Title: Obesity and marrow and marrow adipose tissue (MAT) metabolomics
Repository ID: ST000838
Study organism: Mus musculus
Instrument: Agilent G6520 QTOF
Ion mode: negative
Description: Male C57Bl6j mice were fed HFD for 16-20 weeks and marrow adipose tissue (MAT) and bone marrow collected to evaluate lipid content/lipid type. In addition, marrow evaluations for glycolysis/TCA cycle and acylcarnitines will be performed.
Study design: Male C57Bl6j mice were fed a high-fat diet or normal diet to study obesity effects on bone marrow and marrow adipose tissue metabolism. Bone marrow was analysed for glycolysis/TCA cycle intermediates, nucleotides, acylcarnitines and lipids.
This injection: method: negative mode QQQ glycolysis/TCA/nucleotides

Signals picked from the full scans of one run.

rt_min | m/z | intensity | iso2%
8.30 | 1094.655 | 1.8e3 | -
8.30 | 1150.614 | 1.7e3 | -
8.30 | 760.851 | 1.6e3 | -
8.30 | 754.819 | 1.6e3 | -
8.30 | 654.862 | 1.6e3 | -
8.30 | 681.857 | 1.6e3 | -
8.30 | 1101.637 | 1.6e3 | -
8.30 | 978.687 | 1.6e3 | -
8.32 | 646.870 | 5.5e3 | 35
8.32 | 670.834 | 4.1e3 | -
8.32 | 826.874 | 3.4e3 | -
8.32 | 1030.671 | 2.0e3 | -
8.32 | 1088.659 | 1.8e3 | -
8.32 | 1082.644 | 1.7e3 | -
8.32 | 952.702 | 1.6e3 | -
8.32 | 658.871 | 1.6e3 | -
8.32 | 989.697 | 1.6e3 | -
8.32 | 518.862 | 1.6e3 | -
8.32 | 1114.627 | 1.5e3 | -
8.33 | 850.840 | 2.7e3 | -
8.33 | 1028.681 | 2.5e3 | -
8.33 | 1070.676 | 2.5e3 | -
8.33 | 1106.626 | 2.3e3 | -
8.33 | 1146.633 | 1.9e3 | -
8.33 | 844.958 | 1.8e3 | -
8.33 | 1124.630 | 1.8e3 | -
8.33 | 950.795 | 1.8e3 | -
8.33 | 806.783 | 1.7e3 | -
8.33 | 764.807 | 1.6e3 | -
8.33 | 878.728 | 1.6e3 | -
8.33 | 702.829 | 1.6e3 | -
8.35 | 598.869 | 5.8e3 | -
8.35 | 710.820 | 3.5e3 | -
8.35 | 858.746 | 3.5e3 | -
8.35 | 628.835 | 3.5e3 | -
8.35 | 816.768 | 2.9e3 | -
8.35 | 1012.701 | 2.0e3 | -
8.35 | 965.691 | 1.8e3 | -
8.35 | 1084.647 | 1.8e3 | -
8.35 | 287.979 | 1.6e3 | -
